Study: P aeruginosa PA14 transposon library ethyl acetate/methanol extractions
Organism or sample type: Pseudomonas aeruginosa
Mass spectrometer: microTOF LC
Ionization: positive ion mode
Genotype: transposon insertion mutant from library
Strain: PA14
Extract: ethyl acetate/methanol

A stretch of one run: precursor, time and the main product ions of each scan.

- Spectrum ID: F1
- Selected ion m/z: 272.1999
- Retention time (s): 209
(272.2013,100)
(270.1862,46)
(228.1368,3)
(206.0331,4)
(199.0934,3)
(195.9758,3)
(186.0843,12)
(185.0861,19)
(184.0756,26)
(179.0618,5)
(175.0611,7)
(173.0788,7)
(172.0775,25)
(169.0828,3)
(162.0589,4)
(160.0711,4)
(159.0661,28)
(144.0471,4)
//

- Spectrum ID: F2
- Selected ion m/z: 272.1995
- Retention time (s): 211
(272.2015,100)
(270.1848,46)
(199.0967,4)
(198.0948,3)
(188.0709,2)
(187.0845,2)
(186.0878,10)
(185.0832,13)
(184.0730,22)
(179.0557,2)
(175.0613,7)
(172.0763,14)
(166.0957,2)
(160.0696,6)
(159.0690,33)
(158.0655,4)
(147.0658,4)
(132.0857,2)
//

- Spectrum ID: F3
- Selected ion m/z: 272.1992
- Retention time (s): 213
(272.2010,100)
(270.1863,36)
(198.0910,3)
(187.0860,2)
(186.0887,9)
(185.0790,13)
(184.0739,21)
(183.0609,2)
(176.0658,2)
(175.0608,4)
(173.0804,7)
(172.0746,19)
(170.0455,2)
(160.0691,5)
(159.0668,47)
(156.0765,3)
(93.0698,2)
(81.0689,2)
//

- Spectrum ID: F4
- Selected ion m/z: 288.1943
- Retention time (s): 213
(288.1976,100)
(286.1824,47)
(272.1603,6)
(271.1857,19)
(270.1825,36)
(255.1633,6)
(212.1108,6)
(198.0909,9)
(197.0748,6)
(196.0650,10)
(186.0931,12)
(184.0724,19)
(176.0582,9)
(175.0585,12)
(173.0761,16)
(172.0749,12)
(160.0719,10)
(159.0678,41)
//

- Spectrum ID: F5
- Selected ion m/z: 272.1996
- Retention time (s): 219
(272.2013,100)
(270.1865,34)
(198.0910,2)
(186.0881,4)
(185.0798,18)
(184.0765,23)
(175.0615,5)
(173.0829,5)
(172.0742,19)
(168.0799,5)
(160.0707,3)
(159.0667,54)
//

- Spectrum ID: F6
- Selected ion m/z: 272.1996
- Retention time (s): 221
(272.2017,100)
(270.1866,37)
(213.1103,2)
(188.0729,2)
(186.0863,5)
(185.0800,15)
(184.0742,29)
(175.0630,5)
(173.0798,6)
(172.0756,12)
(168.0813,6)
(160.0704,6)
(159.0647,40)
(130.0649,2)
//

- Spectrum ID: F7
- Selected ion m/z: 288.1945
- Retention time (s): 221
(288.1943,100)
(286.1779,21)
(271.1881,11)
(270.1848,45)
(199.1023,5)
(198.0891,20)
(186.0850,11)
(185.0801,7)
(184.0750,19)
(183.0674,10)
(182.0963,5)
(175.0609,23)
(173.0761,9)
(172.0738,14)
(163.0513,5)
(162.0577,10)
(160.0692,8)
(159.0662,45)
//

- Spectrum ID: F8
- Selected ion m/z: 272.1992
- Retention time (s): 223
(272.2015,100)
(270.1848,44)
(200.1022,2)
(198.0903,3)
(186.0889,10)
(185.0833,13)
(184.0752,28)
(183.0664,3)
(173.0819,7)
(172.0759,20)
(168.0789,7)
(160.0691,9)
(159.0676,42)
(147.0610,2)
(146.0574,3)
(130.0680,2)
//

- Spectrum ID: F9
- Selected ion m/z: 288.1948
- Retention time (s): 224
(288.1967,100)
(286.1802,46)
(271.1861,9)
(270.1866,68)
(203.0978,6)
(198.0917,12)
(188.0719,8)
(186.0847,18)
(185.0823,5)
(184.0730,21)
(183.0683,10)
(175.0648,16)
(174.0568,5)
(172.0742,30)
(162.0547,29)
(160.0716,19)
(159.0672,57)
(147.0670,7)
//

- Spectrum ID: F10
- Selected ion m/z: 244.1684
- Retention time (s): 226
(244.1700,100)
(242.1562,11)
(215.0971,2)
(198.0920,2)
(188.0710,3)
(186.0922,3)
(185.0828,10)
(184.0751,13)
(175.0638,5)
(174.0838,3)
(173.0817,9)
(172.0756,20)
(170.0706,2)
(168.0786,2)
(160.0692,8)
(159.0678,43)
(158.0588,3)
(147.0683,2)
//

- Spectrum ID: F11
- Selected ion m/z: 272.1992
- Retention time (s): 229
(272.2016,100)
(270.1870,40)
(199.0949,2)
(198.0892,5)
(186.0890,10)
(185.0813,19)
(184.0758,34)
(175.0630,5)
(173.0788,5)
(172.0753,16)
(168.0825,3)
(160.0691,7)
(159.0681,53)
(158.0594,3)
(130.0652,4)
//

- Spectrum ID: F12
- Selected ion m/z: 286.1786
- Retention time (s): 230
(286.1822,100)
(284.1980,12)
(270.1781,21)
(240.1374,20)
(198.0906,85)
(186.0788,14)
(184.0723,38)
(183.0670,22)
(176.0702,12)
(175.0583,40)
(172.0759,12)
(162.0548,48)
(160.0735,22)
(159.0656,92)
(158.0580,20)
(147.0649,23)
(146.0610,13)
(116.0487,13)
//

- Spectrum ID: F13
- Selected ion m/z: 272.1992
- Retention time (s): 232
(272.2011,100)
(270.1865,31)
(198.0898,3)
(186.0867,5)
(185.0812,9)
(184.0745,27)
(175.0643,2)
(173.0809,2)
(172.0757,14)
(168.0807,2)
(162.0546,3)
(160.0741,5)
(159.0678,34)
(146.0551,3)
(130.0638,2)
//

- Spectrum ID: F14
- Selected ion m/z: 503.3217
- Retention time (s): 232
(260.1674,25)
(258.1827,4)
(245.1746,20)
(244.1699,100)
(153.1235,6)
//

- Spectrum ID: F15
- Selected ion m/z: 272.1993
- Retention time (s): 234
(272.2020,100)
(270.1852,32)
(200.1021,2)
(199.0997,2)
(198.0906,3)
(188.0710,3)
(186.0875,6)
(185.0820,17)
(184.0754,22)
(175.0637,5)
(173.0775,9)
(172.0761,21)
(168.0819,3)
(160.0723,6)
(159.0671,43)
(158.0577,2)
//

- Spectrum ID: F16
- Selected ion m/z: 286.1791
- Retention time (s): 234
(286.1792,100)
(284.2065,8)
(240.1356,8)
(200.1068,9)
(198.0930,37)
(188.0686,13)
(185.0764,12)
(184.0765,26)
(175.0630,18)
(174.0520,10)
(172.0744,23)
(162.0548,18)
(160.0745,22)
(159.0668,51)
(158.0586,13)
(147.0669,7)
(146.0587,12)
(130.0644,7)
//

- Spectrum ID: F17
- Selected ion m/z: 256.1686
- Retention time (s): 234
(256.1681,57)
(230.1019,9)
(212.1100,11)
(202.0869,19)
(200.1059,10)
(199.0946,12)
(198.0875,15)
(187.0497,15)
(186.8667,9)
(186.0610,51)
(185.0847,16)
(184.0737,42)
(175.0641,70)
(172.0748,43)
(159.0664,100)
(158.0672,9)
(149.0903,10)
(146.0623,31)
//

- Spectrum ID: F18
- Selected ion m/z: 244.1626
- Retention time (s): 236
(242.1593,27)
(236.7923,11)
(217.1305,12)
(214.0843,10)
(212.0696,10)
(200.0750,10)
(186.0579,100)
(185.0847,30)
(176.0634,10)
(175.0630,28)
(173.0800,11)
(172.0768,40)
(168.0815,13)
(160.0786,17)
(159.0661,61)
(147.0656,10)
(146.0561,13)
(137.9663,12)
//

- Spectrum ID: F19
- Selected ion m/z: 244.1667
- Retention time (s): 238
(244.1694,100)
(242.1581,13)
(203.0885,6)
(200.0714,6)
(189.9725,7)
(189.0512,6)
(188.0709,4)
(187.0582,4)
(186.0562,15)
(184.0765,13)
(175.0609,11)
(172.0758,14)
(160.0696,9)
(159.0683,58)
(148.9968,4)
(147.0658,4)
(146.0626,3)
(117.0533,5)
//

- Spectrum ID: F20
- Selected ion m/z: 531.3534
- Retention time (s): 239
(466.2822,5)
(394.8681,6)
(369.6968,5)
(326.1205,6)
(304.1050,5)
(286.1766,9)
(275.1822,9)
(274.1787,15)
(273.2093,5)
(272.2023,100)
(271.1850,20)
(270.1845,71)
(260.1671,31)
(250.1785,6)
(245.0431,7)
(159.0639,6)
(155.0718,5)
(147.1122,5)
//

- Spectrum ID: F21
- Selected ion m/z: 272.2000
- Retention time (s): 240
(272.2010,100)
(270.1853,49)
(198.0891,4)
(186.0854,6)
(185.0826,19)
(184.0757,19)
(175.0640,3)
(173.0799,4)
(172.0747,16)
(169.0826,2)
(168.0819,4)
(162.0524,2)
(160.0699,3)
(159.0670,37)
//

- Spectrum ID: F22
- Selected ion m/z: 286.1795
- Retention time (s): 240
(286.1797,100)
(284.1939,10)
(270.1796,7)
(199.0968,9)
(198.0905,26)
(188.0710,18)
(185.0858,7)
(184.0744,32)
(183.0654,8)
(176.0719,5)
(175.0613,36)
(174.0529,6)
(172.0748,17)
(162.0539,21)
(160.0724,7)
(159.0666,61)
(158.0577,11)
(146.0573,6)
//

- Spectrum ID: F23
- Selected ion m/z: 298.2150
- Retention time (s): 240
(298.2193,100)
(296.2000,15)
(240.1286,6)
(212.1116,6)
(199.0970,11)
(196.0776,6)
(188.0619,6)
(186.0905,6)
(184.0759,17)
(176.0741,6)
(173.0883,11)
(172.0748,44)
(170.0620,7)
(168.0760,6)
(159.0707,47)
(158.0603,5)
(146.0547,6)
(131.0692,8)
//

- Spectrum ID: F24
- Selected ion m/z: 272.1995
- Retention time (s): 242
(272.2017,100)
(270.1867,37)
(198.0896,5)
(186.0877,7)
(185.0814,16)
(184.0757,25)
(183.0685,3)
(175.0623,7)
(173.0792,7)
(172.0748,27)
(168.0801,6)
(160.0708,8)
(159.0675,59)
//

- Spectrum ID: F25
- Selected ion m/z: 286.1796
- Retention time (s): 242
(286.1801,100)
(284.2034,7)
(240.1396,6)
(212.1060,8)
(202.0883,6)
(199.0893,5)
(198.0912,34)
(188.0693,12)
(186.0835,16)
(184.0751,33)
(183.0675,7)
(175.0623,31)
(174.0543,9)
(172.0728,16)
(162.0552,22)
(160.0716,10)
(159.0671,59)
(158.0592,8)
//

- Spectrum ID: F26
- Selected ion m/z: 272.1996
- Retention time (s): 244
(272.2016,100)
(270.1851,43)
(199.0947,2)
(198.0900,4)
(186.0878,8)
(185.0817,13)
(184.0747,27)
(175.0631,4)
(173.0797,4)
(172.0751,17)
(168.0779,3)
(160.0731,5)
(159.0671,42)
(158.0599,2)
//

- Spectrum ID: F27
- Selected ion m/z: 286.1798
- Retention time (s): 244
(286.1801,100)
(284.2008,7)
(270.1882,8)
(240.1382,10)
(199.0959,7)
(198.0915,47)
(196.0771,7)
(186.0844,25)
(185.0791,8)
(184.0748,39)
(183.0676,15)
(176.0693,8)
(175.0623,31)
(172.0749,18)
(162.0550,22)
(159.0674,83)
(158.0591,13)
(146.0561,12)
//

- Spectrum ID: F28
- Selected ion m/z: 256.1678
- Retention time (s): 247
(256.1693,71)
(210.0876,8)
(202.0834,18)
(201.0769,9)
(200.0782,19)
(198.0891,27)
(188.0699,27)
(186.0553,100)
(185.0830,19)
(184.0755,46)
(175.0617,64)
(174.0558,11)
(172.0735,59)
(168.0823,9)
(159.0670,79)
(146.0577,28)
(132.0417,10)
(131.0693,9)
//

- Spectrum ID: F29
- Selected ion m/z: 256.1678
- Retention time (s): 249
(256.1700,50)
(198.0872,8)
(188.0700,38)
(186.0565,70)
(185.0795,38)
(184.0760,46)
(176.0697,8)
(175.0620,100)
(174.0604,9)
(173.0809,8)
(172.0769,22)
(168.0835,8)
(162.0610,8)
(159.0688,39)
(158.0640,13)
(147.0697,23)
(146.0605,40)
(129.0775,6)
//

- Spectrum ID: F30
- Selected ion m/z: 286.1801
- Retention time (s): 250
(286.1827,100)
(270.1861,6)
(240.1373,6)
(226.1242,7)
(212.1099,7)
(202.0838,7)
(199.0936,8)
(198.0906,39)
(188.0732,6)
(185.0789,11)
(184.0748,40)
(183.0681,16)
(175.0623,23)
(172.0756,20)
(162.0531,21)
(160.0733,7)
(159.0678,54)
(158.0583,10)
//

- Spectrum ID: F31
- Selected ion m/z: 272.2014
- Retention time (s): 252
(272.2027,100)
(270.1860,47)
(198.0911,3)
(186.0880,7)
(185.0818,15)
(184.0758,28)
(175.0624,4)
(173.0801,5)
(172.0758,18)
(168.0810,5)
(160.0713,7)
(159.0674,53)
//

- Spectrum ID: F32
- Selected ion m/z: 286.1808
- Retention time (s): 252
(286.1811,100)
(284.1994,8)
(240.1393,8)
(212.1054,10)
(198.0910,47)
(188.0703,11)
(186.0836,13)
(185.0838,12)
(184.0749,37)
(183.0665,16)
(175.0621,23)
(174.0535,10)
(172.0755,22)
(162.0548,22)
(160.0733,8)
(159.0674,62)
(158.0608,14)
(130.0638,7)
//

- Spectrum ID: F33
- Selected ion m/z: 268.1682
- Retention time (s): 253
(198.0908,11)
(186.0898,21)
(185.0828,65)
(184.0755,100)
(173.0815,5)
(172.0748,23)
(168.0798,22)
(160.0724,5)
(159.0690,38)
//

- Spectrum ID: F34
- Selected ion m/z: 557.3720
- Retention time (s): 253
(360.1870,7)
(331.9827,6)
(298.2165,13)
(289.1998,17)
(288.1964,37)
(287.1935,14)
(286.1816,42)
(284.2016,10)
(275.2140,6)
(274.1945,9)
(273.2064,29)
(272.2027,62)
(271.1871,10)
(270.1832,100)
(263.1360,5)
(246.8224,7)
(186.0658,6)
(174.0587,5)
//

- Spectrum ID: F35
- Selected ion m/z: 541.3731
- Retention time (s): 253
(286.1806,12)
(274.1761,9)
(273.2047,17)
(272.2004,72)
(271.1880,25)
(270.1864,100)
//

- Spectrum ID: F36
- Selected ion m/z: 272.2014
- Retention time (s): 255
(272.2021,100)
(270.1867,40)
(198.0893,3)
(186.0878,6)
(185.0822,16)
(184.0757,21)
(175.0620,2)
(173.0800,4)
(172.0757,15)
(168.0810,3)
(160.0720,5)
(159.0679,41)
//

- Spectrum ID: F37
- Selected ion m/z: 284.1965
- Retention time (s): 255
(284.1989,55)
(268.1701,11)
(240.1388,19)
(226.1216,17)
(212.1081,25)
(198.0902,100)
(186.0629,21)
(185.0841,15)
(184.0753,86)
(183.0681,21)
(175.0633,26)
(172.0739,36)
(162.0572,12)
(160.0753,14)
(159.0669,58)
(158.0594,20)
(146.0607,10)
(132.0444,12)
//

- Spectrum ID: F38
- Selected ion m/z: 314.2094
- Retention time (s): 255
(314.2125,100)
(312.1902,9)
(298.2246,8)
(296.2006,12)
(230.1080,7)
(212.1065,7)
(210.0956,8)
(189.0567,6)
(188.0652,16)
(186.0924,12)
(185.0757,9)
(184.0763,14)
(175.0638,17)
(172.0728,16)
(162.0561,21)
(160.0723,9)
(159.0657,37)
(158.0576,19)
//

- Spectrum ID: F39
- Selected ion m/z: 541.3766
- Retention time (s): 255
(273.2050,7)
(272.2006,79)
(271.1893,25)
(270.1854,100)
//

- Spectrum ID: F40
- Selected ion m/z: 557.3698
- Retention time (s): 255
(474.4102,6)
(382.9266,6)
(299.2226,8)
(298.2079,10)
(292.9271,5)
(289.1940,9)
(288.1960,60)
(287.1907,12)
(286.1812,90)
(284.2036,13)
(282.1407,7)
(274.1820,9)
(273.2032,25)
(272.2005,91)
(271.1912,18)
(270.1852,100)
(185.0844,9)
(160.0642,6)
//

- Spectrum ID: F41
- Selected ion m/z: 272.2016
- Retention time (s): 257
(272.2035,100)
(270.1876,40)
(198.0915,3)
(186.0892,7)
(185.0817,20)
(184.0765,32)
(175.0630,3)
(173.0806,5)
(172.0757,21)
(168.0804,4)
(160.0713,8)
(159.0683,49)
//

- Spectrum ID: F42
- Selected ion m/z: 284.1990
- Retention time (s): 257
(284.2008,54)
(268.1737,10)
(212.1063,31)
(199.0963,12)
(198.0899,100)
(188.0709,15)
(186.0581,26)
(185.0824,18)
(184.0756,70)
(183.0663,20)
(175.0607,33)
(174.0547,22)
(172.0745,45)
(162.0556,36)
(160.0747,18)
(159.0672,92)
(158.0598,19)
(146.0588,14)
//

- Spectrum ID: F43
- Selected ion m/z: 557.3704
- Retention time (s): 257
(421.5096,5)
(298.2229,4)
(289.1913,13)
(288.1963,58)
(287.1878,11)
(286.1812,73)
(273.2034,17)
(272.2003,88)
(271.1880,31)
(270.1866,100)
(162.0544,12)
(159.0672,11)
(158.0591,5)
//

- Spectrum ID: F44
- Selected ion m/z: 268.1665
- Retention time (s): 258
(199.0982,4)
(198.0906,17)
(186.0912,19)
(185.0829,59)
(184.0764,100)
(172.0750,25)
(168.0803,14)
(159.0678,51)
//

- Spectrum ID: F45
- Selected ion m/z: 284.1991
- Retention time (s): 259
(284.2016,57)
(240.1378,14)
(226.1265,18)
(212.1042,16)
(199.0941,17)
(198.0927,87)
(186.0583,25)
(185.0825,13)
(184.0757,57)
(183.0679,31)
(176.0684,10)
(175.0627,33)
(172.0764,33)
(162.0556,21)
(159.0675,100)
(158.0573,27)
(156.0791,16)
(146.0594,19)
//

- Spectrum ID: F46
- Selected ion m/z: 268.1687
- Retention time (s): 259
(198.0907,9)
(186.0902,16)
(185.0826,62)
(184.0759,100)
(183.0695,4)
(173.0816,5)
(172.0751,19)
(168.0807,16)
(159.0675,39)
//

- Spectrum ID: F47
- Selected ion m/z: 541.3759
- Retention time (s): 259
(273.2022,11)
(272.2013,99)
(271.1912,18)
(270.1865,100)
//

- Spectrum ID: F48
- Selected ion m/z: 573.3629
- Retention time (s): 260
(517.1209,7)
(397.8765,12)
(371.4278,7)
(300.2183,9)
(298.2217,12)
(289.1983,28)
(288.1973,100)
(287.1907,30)
(286.1768,81)
(284.2073,8)
(273.2076,20)
(272.1986,12)
(271.1899,9)
(258.1867,7)
(219.1643,8)
(199.0966,8)
(159.0687,8)
(153.0625,7)
//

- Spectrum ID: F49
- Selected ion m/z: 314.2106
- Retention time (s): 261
(314.2126,100)
(296.2048,17)
(246.1022,7)
(216.9052,7)
(212.1050,7)
(198.0875,12)
(196.0798,7)
(188.0606,10)
(186.0894,18)
(185.0751,11)
(184.0770,20)
(175.0612,39)
(174.0521,7)
(172.0750,55)
(162.0537,10)
(160.0729,9)
(159.0670,53)
(158.0572,16)
//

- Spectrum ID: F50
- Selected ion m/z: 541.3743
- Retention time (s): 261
(286.1786,5)
(273.2021,10)
(272.2018,84)
(271.1869,10)
(270.1864,100)
//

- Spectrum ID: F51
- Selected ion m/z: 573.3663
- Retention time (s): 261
(289.2032,6)
(288.1969,29)
(287.1842,19)
(286.1818,100)
//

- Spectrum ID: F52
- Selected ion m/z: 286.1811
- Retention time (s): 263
(286.1826,100)
(284.2046,7)
(226.1245,6)
(212.1063,12)
(198.0910,50)
(188.0718,7)
(186.0817,8)
(185.0807,10)
(184.0750,39)
(183.0683,15)
(175.0620,21)
(174.0545,6)
(172.0756,21)
(162.0543,27)
(160.0733,10)
(159.0677,69)
(158.0596,15)
(146.0602,6)
//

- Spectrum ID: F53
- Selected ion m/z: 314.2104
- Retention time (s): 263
(314.2128,100)
(296.2034,7)
(216.1012,8)
(198.0898,9)
(196.0780,9)
(188.0721,17)
(186.0862,7)
(185.0791,6)
(184.0728,31)
(183.0649,7)
(175.0606,12)
(174.0519,10)
(173.0794,6)
(172.0769,14)
(162.0593,7)
(160.0750,12)
(159.0676,42)
(158.0608,7)
//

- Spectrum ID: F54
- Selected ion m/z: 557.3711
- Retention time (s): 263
(292.0011,4)
(289.2051,6)
(288.1951,45)
(287.1811,19)
(286.1837,68)
(284.2021,5)
(273.2065,10)
(272.2003,97)
(271.1885,21)
(270.1829,100)
(172.0715,6)
//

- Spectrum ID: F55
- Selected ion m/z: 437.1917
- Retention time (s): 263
(437.1941,100)
(435.2161,5)
(352.0442,5)
(307.0357,6)
(290.0981,8)
(289.0134,6)
(287.0770,8)
(284.1684,9)
(273.1245,8)
(248.0660,8)
(209.9678,12)
(204.0163,8)
(202.0816,7)
(182.0793,8)
(166.0384,9)
(165.9480,5)
//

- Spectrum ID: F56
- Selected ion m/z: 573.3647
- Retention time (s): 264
(555.3433,6)
(470.1170,6)
(444.0771,7)
(437.1864,6)
(314.2007,6)
(312.1950,8)
(298.2244,18)
(290.9020,11)
(289.2067,9)
(288.1949,100)
(287.1848,8)
(286.1819,70)
(284.2114,6)
(273.2047,16)
(272.2030,18)
(270.1878,7)
(198.0785,10)
(186.0485,6)
//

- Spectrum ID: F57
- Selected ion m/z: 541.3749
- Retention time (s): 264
(288.1995,4)
(274.1841,5)
(273.2040,12)
(272.2007,92)
(271.1879,22)
(270.1851,100)
//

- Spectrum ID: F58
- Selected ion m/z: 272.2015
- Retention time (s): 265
(272.2036,100)
(270.1874,43)
(198.0918,2)
(188.0703,3)
(186.0884,6)
(185.0825,22)
(184.0763,28)
(175.0630,9)
(173.0802,5)
(172.0757,22)
(168.0801,4)
(160.0712,6)
(159.0683,47)
//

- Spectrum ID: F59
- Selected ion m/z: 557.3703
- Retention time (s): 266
(298.2123,5)
(289.1970,8)
(288.1961,52)
(286.1799,20)
(285.1970,7)
(284.1986,14)
(273.2017,5)
(272.2001,71)
(271.1896,30)
(270.1838,100)
(200.1022,6)
(185.0848,5)
//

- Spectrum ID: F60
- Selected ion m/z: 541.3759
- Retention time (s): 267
(273.2053,12)
(272.2031,85)
(271.1899,23)
(270.1873,100)
//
